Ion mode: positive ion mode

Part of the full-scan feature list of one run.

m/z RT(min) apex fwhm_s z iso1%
733.275 10.65 3.4e1 4 - -
1152.612 10.65 2.3e1 4 - -
595.271 10.66 4.8e1 6 - -
704.321 10.66 3.4e1 4 - -
275.193 10.66 2.4e1 10 - -
130.005 10.66 1.3e1 17 - -
286.122 10.67 1.7e1 4 - -
468.305 10.71 3.2e1 5 - -
143.957 10.71 1.8e1 7 - -
141.957 10.72 4.3e1 6 - -
617.236 10.73 1.8e1 6 - -
139.984 10.74 2.5e1 12 - -
412.199 10.75 1.8e1 5 - -
452.230 10.76 2.9e1 5 - -
112.519 10.76 1.5e1 5 - -
158.001 10.79 2.6e1 37 - -
186.954 10.80 3.5e1 6 - -
110.017 10.80 3.0e1 23 - -
130.966 10.80 2.6e1 5 - -
101.068 10.80 1.3e1 6 - -
115.964 10.81 2.6e1 7 - -
182.984 10.82 1.6e1 4 - -
241.882 10.83 1.6e1 8 - -
111.983 10.83 1.5e1 13 - -
112.956 10.83 1.3e1 2 - -
111.517 10.84 2.4e1 18 - -
520.260 10.86 6.8e1 5 - -
128.953 10.86 2.8e1 5 - -
130.964 10.87 3.1e1 6 - -
184.982 10.87 2.4e1 11 - -
143.958 10.89 2.9e1 7 - -
169.976 10.89 1.3e1 5 - -
186.958 10.92 4.0e1 6 - -
110.016 10.93 3.6e1 23 - -
113.014 10.93 1.5e1 20 - -
331.134 10.94 2.3e1 3 - -
112.515 10.94 1.4e1 6 - -
1017.529 10.94 1.4e1 5 - -
186.951 10.97 3.2e1 5 - -
577.271 10.98 5.7e1 6 - -
